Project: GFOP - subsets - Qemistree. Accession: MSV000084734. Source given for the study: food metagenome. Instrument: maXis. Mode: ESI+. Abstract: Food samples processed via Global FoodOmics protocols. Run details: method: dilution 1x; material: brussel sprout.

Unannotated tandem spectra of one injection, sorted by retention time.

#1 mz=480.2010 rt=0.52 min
120.081 100
121.082 14
131.050 6
149.059 10
166.086 73
167.091 15

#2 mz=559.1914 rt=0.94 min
146.060 9
188.071 100
189.074 13
205.097 27
206.101 4

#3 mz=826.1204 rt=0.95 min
188.071 25
205.097 12
622.029 100
623.034 16

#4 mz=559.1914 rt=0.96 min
146.060 10
159.091 4
188.070 100
189.074 12
205.097 29
206.101 5

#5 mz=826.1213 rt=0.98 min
188.071 22
205.097 15
391.094 4
622.029 100
623.031 14

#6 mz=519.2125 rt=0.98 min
146.060 11
163.040 5
188.071 100
189.072 11
205.097 30

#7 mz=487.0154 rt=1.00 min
98.976 9
130.065 100
131.067 16
158.996 19
229.041 11
263.018 10
271.040 10
281.027 9
289.050 12
305.027 10
332.963 15
342.971 36
360.985 31
391.093 37

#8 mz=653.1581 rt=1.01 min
130.065 42
131.068 5
146.058 8
159.092 4
174.038 7
188.071 100
189.073 10
205.097 41
206.103 6
207.059 87
208.061 12
209.054 5
337.106 14

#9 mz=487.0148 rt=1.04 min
130.065 100
131.068 12
158.996 12
177.007 8
246.041 8
263.016 7
271.038 11
289.049 13
332.958 9
342.970 20
350.973 10
360.983 21
391.094 27
392.094 7

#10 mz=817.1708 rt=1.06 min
130.065 13
174.037 5
207.059 100
208.062 13
209.055 4

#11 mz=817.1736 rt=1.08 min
130.066 13
174.037 5
207.059 100
208.061 15
209.055 5
369.112 4

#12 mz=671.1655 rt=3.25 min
175.040 12
207.065 100
208.070 9
219.018 10
237.029 11
287.054 45
288.059 12
381.072 16
403.034 9
443.087 12
569.120 23
587.132 13
623.030 12
649.110 12

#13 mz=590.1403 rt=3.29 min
175.038 33
207.065 100
208.068 13
219.015 8
237.033 9
287.054 18
361.026 16
362.025 10
363.059 9
369.119 10
379.032 28
381.070 16
403.031 20
487.050 8

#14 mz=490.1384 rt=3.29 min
119.050 6
147.043 7
175.039 32
207.065 47
208.066 10
287.056 100
288.057 14
323.095 5

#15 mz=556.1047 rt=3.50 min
127.039 11
145.050 5
147.026 4
159.031 5
162.037 100
163.041 13
231.048 7
410.086 6

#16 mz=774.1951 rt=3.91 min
85.029 9
127.041 9
175.039 15
207.064 100
208.069 15
287.054 62
288.061 9
323.044 6
383.067 8
388.092 20
397.102 7
425.075 6
587.133 6
612.143 6

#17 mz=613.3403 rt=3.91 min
207.067 3
287.055 51
288.058 8
303.047 3
613.340 100

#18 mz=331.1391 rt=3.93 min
93.071 11
105.033 19
109.029 5
111.079 8
135.078 6
139.076 25
141.093 6
149.059 100
150.063 23
151.075 7
161.098 6
165.094 5
209.117 10

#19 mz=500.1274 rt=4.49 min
147.042 22
157.041 7
175.039 54
207.065 100
208.067 17
263.026 6
281.036 11
299.042 10
313.055 6
317.055 44
318.056 7
359.071 7
425.077 24
443.087 11

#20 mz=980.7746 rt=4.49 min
207.065 100
208.069 12
225.075 5
291.085 4
351.109 28
352.112 5
369.119 45
370.123 10
425.076 5
631.136 5
759.213 57
760.215 17
775.181 5

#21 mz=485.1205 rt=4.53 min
119.052 10
145.029 35
147.044 12
175.037 35
177.055 100
178.062 11
207.065 74
208.063 9
281.031 14
287.047 9
299.044 17
317.055 33
407.056 9
425.076 45

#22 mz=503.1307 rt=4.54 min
145.029 32
147.045 21
175.038 30
177.054 72
207.065 100
208.067 13
299.042 11
317.056 31
318.061 11
355.068 10
383.065 10
385.085 10
425.075 48
426.082 9

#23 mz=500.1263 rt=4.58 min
119.050 12
147.044 23
175.039 63
207.065 100
208.068 14
281.032 12
299.043 21
313.060 7
317.054 17
323.042 10
341.055 7
407.065 7
425.078 18
443.085 6

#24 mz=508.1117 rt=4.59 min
147.043 20
175.039 40
176.048 5
177.052 11
207.065 100
208.066 16
231.034 4
234.987 5
278.993 5
321.004 4
423.040 5
441.049 6

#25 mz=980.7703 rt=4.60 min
175.039 5
207.065 100
208.069 12
225.077 5
351.106 30
369.118 47
370.121 9
537.154 4
759.210 88
760.215 26
761.216 6
775.173 4

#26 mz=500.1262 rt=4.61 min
119.050 12
147.045 25
175.039 60
176.042 11
207.064 100
208.068 9
237.028 10
281.032 15
299.045 18
317.053 21
323.043 9
367.075 8
407.067 9
425.078 20

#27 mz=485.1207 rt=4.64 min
119.048 14
145.029 42
146.030 11
147.045 26
175.038 62
177.054 100
207.066 78
208.067 10
299.044 25
317.056 34
323.047 10
407.063 17
425.075 32
443.086 11

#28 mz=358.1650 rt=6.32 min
131.002 21
147.032 22
149.012 33
156.036 100
158.995 17
167.022 21
177.006 16
228.057 22
277.138 26
293.053 17
311.065 24
317.180 13
335.189 22
358.164 19

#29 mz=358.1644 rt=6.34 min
131.002 37
147.030 12
149.012 37
156.036 100
158.998 12
167.023 24
177.007 18
189.005 12
191.020 12
228.055 12
277.137 18
311.064 22
335.188 23
358.166 13

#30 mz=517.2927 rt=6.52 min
104.106 19
125.000 6
127.016 9
165.127 11
184.073 100
317.250 15
318.253 6
335.260 5
391.283 11
500.310 7

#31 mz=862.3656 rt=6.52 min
210.076 5
228.086 16
607.296 4
635.287 100
636.291 49
637.291 11
862.365 75

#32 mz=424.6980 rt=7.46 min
138.056 6
138.091 13
154.050 100
155.052 8
164.070 13
180.063 8
192.065 5
210.075 19
228.087 81
229.090 8
350.671 7
380.682 7
394.690 34
395.189 18

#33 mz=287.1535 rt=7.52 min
180.081 100
181.083 21
182.092 9
183.105 4
195.093 6
197.108 11
198.113 34
271.124 4

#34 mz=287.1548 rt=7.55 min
180.080 100
181.086 26
182.094 5
183.106 5
195.089 4
197.107 6
198.114 28
287.152 5

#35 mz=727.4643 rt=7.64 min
95.087 5
135.118 5
337.275 5
587.511 5
599.508 31
600.510 14
727.463 100

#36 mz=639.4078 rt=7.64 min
184.170 4
240.198 7
258.201 2
335.260 3
337.098 2
518.421 10
639.408 100

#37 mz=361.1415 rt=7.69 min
106.086 7
340.359 16
341.361 7
358.369 100
359.371 49

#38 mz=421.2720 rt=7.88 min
126.053 6
138.055 8
138.092 12
154.050 100
155.010 14
164.073 13
180.066 15
183.041 12
192.066 7
210.076 18
228.087 68
229.094 6
350.669 7
394.685 27

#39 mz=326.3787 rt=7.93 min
186.221 21
326.379 100

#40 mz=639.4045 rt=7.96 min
489.309 4
548.338 6
563.343 6
564.354 4
581.353 19
582.363 9
621.390 15
622.390 5
639.402 100

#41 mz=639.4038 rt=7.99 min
92.070 4
135.116 4
547.339 6
548.337 4
563.350 13
581.301 5
581.358 23
582.356 13
621.389 18
622.393 6
639.404 100

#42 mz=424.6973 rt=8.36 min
110.060 13
138.053 22
138.095 9
154.049 100
164.074 9
180.066 12
210.076 30
228.087 43
229.086 7
230.112 12
350.683 8
363.689 12
394.689 18
395.192 8

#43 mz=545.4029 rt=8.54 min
545.402 100

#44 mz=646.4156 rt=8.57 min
95.087 4
121.100 5
149.133 12
167.143 8
183.041 8
241.179 9
259.189 5
261.221 7
335.257 10
337.107 5
519.405 100
520.409 26
521.412 6

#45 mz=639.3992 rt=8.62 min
184.172 8
240.196 19
258.204 7
489.298 4
510.449 18
511.458 7
533.315 6
547.343 7
577.273 7
581.362 39
582.361 21
637.300 17
637.419 12
639.401 100

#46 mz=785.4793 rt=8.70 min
184.073 46
185.076 4
335.261 2
491.261 10
492.267 5
535.289 4
543.399 4
609.449 2
785.481 100

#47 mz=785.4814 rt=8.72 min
184.073 100
185.075 10
335.257 8
491.260 5
783.466 8
785.482 75

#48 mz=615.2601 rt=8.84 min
491.376 13
492.376 5
539.242 100
540.244 43
541.245 5

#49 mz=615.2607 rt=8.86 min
109.094 7
137.099 7
175.146 7
221.154 10
491.371 36
492.375 18
493.391 6
519.407 7
539.243 100
540.246 30
541.248 7
612.411 41
612.914 28
613.423 16

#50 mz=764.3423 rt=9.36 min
120.966 7
164.007 6
184.074 52
185.079 13
186.077 8
259.205 8
327.289 7
333.245 7
635.281 14
647.284 15
648.288 9
704.325 13
705.325 6
764.343 100

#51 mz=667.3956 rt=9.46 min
148.997 24
333.204 38
334.206 10
389.231 19
519.404 8
541.387 100
542.387 48
543.403 17
559.402 14
617.241 9
618.245 8
665.294 10
665.451 17
667.396 82

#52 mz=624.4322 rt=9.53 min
477.989 5
497.420 13
540.006 11
622.029 100

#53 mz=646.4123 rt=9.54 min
148.997 46
149.130 5
337.102 4
389.169 7
497.420 16
498.426 5
519.404 100
520.406 28
521.413 5
537.411 6
642.924 4
646.415 21

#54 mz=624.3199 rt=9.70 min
561.290 38
562.293 17
593.280 6
621.312 100
622.314 81

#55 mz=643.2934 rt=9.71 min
514.419 1
519.407 1
539.245 3
643.293 100

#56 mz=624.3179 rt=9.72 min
561.288 36
562.291 15
593.279 6
621.310 100
622.313 74

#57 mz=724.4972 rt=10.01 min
148.997 100
167.007 9
307.228 10
311.257 8
467.253 12
575.504 34
576.508 12
595.466 9
597.486 75
598.488 21
599.501 26
600.506 9
601.518 12
724.498 30

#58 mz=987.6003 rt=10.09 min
335.263 4
336.260 4
361.281 4
575.513 4
681.356 4
771.491 3
987.604 100

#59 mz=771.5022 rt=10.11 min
184.073 39
185.074 2
491.259 5
493.276 9
494.279 3
519.291 5
521.311 3
649.447 2
769.480 2
771.502 100

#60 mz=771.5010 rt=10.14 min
135.116 5
184.073 100
185.078 4
261.220 10
335.258 40
336.263 5
337.275 5
369.244 4
595.471 5
613.483 12
771.502 27

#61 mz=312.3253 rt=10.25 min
149.059 11
312.328 100

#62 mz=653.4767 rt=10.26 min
147.114 5
317.206 26
318.219 11
327.283 7
335.258 6
337.105 12
338.105 6
373.236 18
374.236 6
509.413 5
529.385 6
531.388 8
651.459 100
653.475 95

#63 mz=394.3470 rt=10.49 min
134.098 13
394.347 100

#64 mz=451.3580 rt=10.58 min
171.082 18
185.098 18
187.074 100
188.081 23
197.094 14
199.075 28
209.095 11
211.111 10
213.091 32
223.111 9
227.106 19
241.122 13
325.213 6
451.359 22

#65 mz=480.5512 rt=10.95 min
478.531 2
480.550 100

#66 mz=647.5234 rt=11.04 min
148.997 8
163.111 7
165.129 7
289.254 17
313.275 22
317.248 100
318.250 26
337.107 9
391.287 10
392.290 9
503.413 9
523.432 16
524.436 7
647.523 12

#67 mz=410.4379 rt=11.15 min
158.153 6
172.167 3
186.185 4
186.221 4
410.437 100

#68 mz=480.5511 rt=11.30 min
242.286 4
256.301 4
480.550 100

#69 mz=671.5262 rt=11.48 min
149.126 6
289.252 15
317.248 100
318.252 20
319.262 23
320.263 6
335.256 8
337.277 23
391.281 9
574.500 6
668.407 14
669.434 6
669.926 6
671.528 13

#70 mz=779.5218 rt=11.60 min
183.040 16
184.074 18
317.247 65
318.253 17
335.155 10
335.258 11
337.273 17
373.273 51
374.278 12
391.286 15
595.472 100
596.476 39
653.512 66
654.519 35

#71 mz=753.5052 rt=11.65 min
148.996 30
183.041 37
184.073 100
313.272 51
315.231 93
316.233 21
353.246 19
371.258 87
372.261 24
389.268 18
624.503 18
627.497 89
628.503 51
750.507 34

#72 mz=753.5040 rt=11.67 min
148.998 28
183.040 21
184.074 100
313.273 54
315.232 96
316.236 15
371.257 100
372.263 25
389.268 23
624.477 14
627.497 85
628.505 48
629.507 35
750.508 13

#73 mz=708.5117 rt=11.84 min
439.205 11
495.265 67
496.272 20
497.283 6
551.328 89
552.331 26
553.333 12
607.392 100
608.397 45
609.404 9
663.453 92
664.456 42
665.458 6

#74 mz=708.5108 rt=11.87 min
439.199 16
495.267 92
496.271 22
497.270 7
551.329 100
552.332 47
553.344 8
607.390 92
608.393 36
609.393 9
663.453 84
664.369 5
664.453 40
665.453 11

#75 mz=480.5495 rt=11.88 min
480.551 100

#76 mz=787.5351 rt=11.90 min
124.086 100
125.083 36
184.074 41
343.156 8
551.331 9
575.503 17
601.520 12
607.396 11
658.390 22
659.394 25
660.389 15
663.448 11
784.579 11
785.519 17

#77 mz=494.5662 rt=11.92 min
491.298 4
492.300 4
492.552 9
494.568 100

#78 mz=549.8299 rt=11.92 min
95.088 18
154.050 24
164.070 26
228.083 63
380.669 100
381.161 20
459.363 17
533.255 73
534.254 26
548.047 14

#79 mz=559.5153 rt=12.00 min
228.086 3
559.518 100

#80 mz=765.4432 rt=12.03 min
101.069 5
135.115 6
183.042 4
261.219 5
323.194 18
324.199 4
335.257 8
465.239 14
487.216 13
595.470 35
596.475 14
637.478 5
763.491 4
765.443 100

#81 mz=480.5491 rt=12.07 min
254.283 3
478.528 5
480.551 100

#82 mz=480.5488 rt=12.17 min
478.506 4
480.548 100

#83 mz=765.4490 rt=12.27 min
183.042 4
184.071 3
323.194 21
324.205 4
335.258 10
465.239 10
487.219 15
595.471 36
596.474 17
597.473 6
637.479 4
702.588 5
763.487 3
765.445 100

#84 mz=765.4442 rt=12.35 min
170.981 4
323.194 17
324.200 2
335.253 2
465.240 11
466.238 3
487.220 15
488.226 3
595.469 15
596.477 4
637.433 2
702.604 2
763.500 3
765.445 100

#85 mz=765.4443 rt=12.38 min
170.980 3
183.041 2
323.196 19
324.202 3
335.260 3
431.196 3
465.238 15
466.242 2
487.217 13
595.472 17
596.470 7
597.483 2
763.484 4
765.443 100

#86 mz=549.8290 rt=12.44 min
145.101 18
154.049 36
210.073 22
228.088 42
380.668 100
381.171 54
411.195 22
459.361 25
533.254 83
534.262 27

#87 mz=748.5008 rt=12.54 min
148.997 100
467.250 13
597.478 14
599.505 10
601.524 11
618.457 20
619.459 33
620.464 9
621.484 28
623.501 18
624.501 8
745.468 67
746.474 24
748.494 9

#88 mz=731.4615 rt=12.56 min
148.998 100
167.008 11
453.236 9
465.236 13
583.469 26
584.476 14
602.524 7
605.455 67
606.459 35
607.462 8
727.982 6
728.492 6
729.440 7
731.462 91

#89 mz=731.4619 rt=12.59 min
148.998 100
167.008 7
465.240 6
583.474 30
584.476 12
585.474 6
605.453 63
606.459 25
607.463 7
727.965 6
728.472 4
731.458 71

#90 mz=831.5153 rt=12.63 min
148.997 32
317.247 10
373.276 6
465.234 4
521.262 6
651.501 6
673.479 61
674.484 33
675.487 8
799.488 100
800.489 52
801.496 13
802.499 4

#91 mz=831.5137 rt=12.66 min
148.997 39
317.252 5
373.280 6
521.265 7
651.497 5
673.478 71
674.481 32
675.489 9
799.489 100
800.492 66
801.489 12

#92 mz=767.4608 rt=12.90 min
323.193 6
325.212 5
335.259 4
465.236 5
467.245 4
487.217 7
488.226 4
489.236 4
490.243 4
597.489 27
598.491 11
599.502 6
765.445 8
767.461 100

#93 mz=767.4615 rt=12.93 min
170.978 9
183.043 4
323.195 9
325.209 7
335.263 5
465.234 4
487.216 7
488.221 4
489.228 6
597.488 34
598.489 15
599.493 4
765.441 12
767.461 100
